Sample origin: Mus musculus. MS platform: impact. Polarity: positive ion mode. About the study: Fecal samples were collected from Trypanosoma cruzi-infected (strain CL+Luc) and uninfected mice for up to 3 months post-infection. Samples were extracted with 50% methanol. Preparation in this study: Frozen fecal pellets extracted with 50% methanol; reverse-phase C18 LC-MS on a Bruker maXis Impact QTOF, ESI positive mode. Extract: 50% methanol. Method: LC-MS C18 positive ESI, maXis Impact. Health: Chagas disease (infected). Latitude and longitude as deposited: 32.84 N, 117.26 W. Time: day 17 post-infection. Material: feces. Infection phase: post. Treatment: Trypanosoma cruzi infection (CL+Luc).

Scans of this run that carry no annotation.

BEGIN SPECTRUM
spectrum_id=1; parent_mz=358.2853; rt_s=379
# mz	RA
133.1061	100.0
135.1214	98.5
149.1366	95.0
215.1831	93.9
161.1367	88.4
147.1208	85.3
95.0898	80.2
121.1059	76.8
247.1733	72.8
119.0900	72.3
107.0903	71.9
175.1516	70.1
93.0745	61.8
358.2841	54.4
109.1045	50.2
221.1590	43.3
187.1526	42.4
261.1880	41.1
105.0747	40.6
159.1211	37.9
81.0754	37.1
179.0381	36.3
195.1423	35.7
163.1531	33.9
145.1062	33.3
131.0903	32.4
173.1358	31.7
189.1672	30.0
END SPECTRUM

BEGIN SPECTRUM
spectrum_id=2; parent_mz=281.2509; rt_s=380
# mz	RA
184.0774	100.0
149.0265	46.5
104.1119	43.5
125.0042	41.9
154.9459	26.4
216.9818	25.8
172.9568	22.6
180.9626	21.7
136.9347	20.8
95.0901	20.4
131.0076	20.2
86.1016	19.1
198.9700	18.2
112.9940	16.6
190.9666	14.9
162.9504	14.3
228.9793	13.9
139.0387	13.4
185.0814	10.3
81.0751	9.8
109.1051	9.5
107.0896	9.0
150.0336	7.4
181.9699	7.4
210.9751	7.3
91.0575	7.1
133.1056	7.1
217.9897	6.6
END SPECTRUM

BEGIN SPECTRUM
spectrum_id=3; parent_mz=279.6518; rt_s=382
# mz	RA
184.0781	100.0
104.1116	62.4
125.0052	35.7
154.9464	34.2
180.9628	29.9
112.9955	27.9
216.9818	26.7
198.9716	25.0
149.0239	23.0
131.0065	22.0
190.9644	20.9
136.9358	18.1
86.1019	17.5
81.0747	17.3
228.9808	16.0
225.1392	15.1
210.9712	13.8
240.1041	12.9
162.9516	12.6
135.1223	11.6
172.9549	11.4
93.0746	11.2
95.0897	11.2
91.0572	9.2
105.0723	9.2
121.1066	8.9
107.0905	8.9
163.0170	8.3
END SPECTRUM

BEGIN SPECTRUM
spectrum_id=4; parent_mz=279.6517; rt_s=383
# mz	RA
184.0777	100.0
104.1124	53.5
216.9833	44.7
154.9460	29.2
136.9359	29.0
225.1380	26.9
198.9726	26.4
149.0242	25.0
131.0055	24.3
112.9960	22.7
180.9632	22.3
125.0052	21.7
228.9814	19.3
190.9689	19.0
107.0908	18.4
93.0741	16.8
172.9579	16.0
162.9537	15.3
95.0890	14.4
86.1010	13.7
133.1048	13.5
109.1052	12.8
105.0745	12.2
167.0297	11.6
81.0746	11.2
135.1232	11.1
210.9734	11.0
221.0761	10.5
END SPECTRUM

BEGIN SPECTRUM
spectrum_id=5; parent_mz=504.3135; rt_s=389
# mz	RA
504.3130	100.0
468.3008	32.3
501.3584	14.3
468.8079	13.7
230.1213	6.8
502.3571	6.5
131.0743	5.6
469.3052	5.3
259.1420	5.2
184.0782	4.2
201.1029	4.0
353.1940	3.5
107.0913	3.2
337.2727	3.0
501.3089	2.9
103.0798	2.7
385.2202	2.7
461.2830	2.5
443.2602	2.4
109.1054	2.2
123.1246	2.2
145.1033	2.2
433.2759	2.2
449.2706	2.1
104.1128	2.1
173.0227	2.1
165.0955	2.1
277.1780	2.1
END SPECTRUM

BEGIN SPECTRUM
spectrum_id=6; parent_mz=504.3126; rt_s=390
# mz	RA
504.3129	100.0
468.3000	21.4
468.8006	14.6
501.3561	11.9
469.3080	11.7
131.0745	9.6
184.0792	7.6
502.3627	5.3
201.0985	4.7
104.1121	4.2
502.3019	3.6
259.1416	3.3
125.0026	3.1
195.0090	3.1
501.3074	3.1
181.0321	2.9
175.1525	2.8
333.1944	2.6
369.2050	2.5
311.1199	2.2
240.1050	2.2
103.0846	2.1
121.1081	2.0
439.2816	2.0
END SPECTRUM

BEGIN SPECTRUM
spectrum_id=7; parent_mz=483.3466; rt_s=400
# mz	RA
483.3459	100.0
481.2956	10.6
339.2921	1.5
463.2908	1.1
480.2775	1.1
333.2427	1.1
350.2482	1.0
147.1214	1.0
409.2732	0.8
329.2024	0.7
464.2829	0.7
334.2476	0.7
308.2969	0.6
184.0795	0.6
446.2859	0.6
END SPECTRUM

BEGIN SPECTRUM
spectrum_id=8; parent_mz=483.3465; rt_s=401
# mz	RA
483.3470	100.0
481.2953	22.5
188.0509	1.7
308.2997	1.6
480.2832	1.5
149.1027	1.4
463.2828	1.3
339.2926	1.1
109.1046	0.9
END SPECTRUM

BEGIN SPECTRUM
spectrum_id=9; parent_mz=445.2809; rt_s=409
# mz	RA
445.2827	100.0
149.1011	29.5
409.2716	16.1
159.1204	12.9
189.1320	12.7
201.1001	12.4
194.1146	11.5
105.0737	11.1
409.7730	9.6
107.0898	8.9
151.0791	8.6
203.1495	8.4
147.1233	8.1
259.1436	8.1
165.0946	7.9
425.3484	7.7
135.1217	7.0
121.1057	6.6
160.0621	6.4
149.1377	6.1
181.0848	6.1
230.1200	6.1
443.3540	5.9
123.0890	5.1
203.1134	5.0
123.1226	4.9
223.1312	4.8
185.1342	4.8
END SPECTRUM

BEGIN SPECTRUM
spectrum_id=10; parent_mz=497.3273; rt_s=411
# mz	RA
497.3264	100.0
184.0768	16.4
495.3095	9.3
104.1123	2.7
86.1021	1.5
125.0039	1.5
479.3179	1.3
337.2083	1.2
478.3285	1.2
185.0795	1.1
105.1137	1.1
443.2565	1.1
258.1136	1.0
411.2515	0.8
477.2928	0.8
131.0753	0.7
123.0494	0.7
367.2157	0.7
494.3115	0.7
165.0930	0.7
END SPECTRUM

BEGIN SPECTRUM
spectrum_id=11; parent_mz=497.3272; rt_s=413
# mz	RA
497.3259	100.0
184.0768	23.4
495.3113	7.6
104.1109	6.0
479.3175	1.8
86.1016	1.7
125.0050	1.7
185.0811	1.6
313.2797	1.3
494.3483	1.3
477.3128	1.0
478.3402	1.0
END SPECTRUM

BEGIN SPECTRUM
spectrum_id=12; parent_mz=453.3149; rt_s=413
# mz	RA
453.3126	100.0
450.3621	13.7
137.0641	13.4
115.0412	12.4
165.0969	9.6
135.1192	7.2
109.1042	5.6
451.3611	5.3
105.0737	5.2
317.2467	5.2
161.1349	5.0
123.0495	4.8
95.0891	4.4
151.0782	4.3
191.1118	4.2
447.2529	4.0
361.2747	3.9
109.0714	3.9
313.2743	3.8
145.1084	3.7
366.2640	3.5
END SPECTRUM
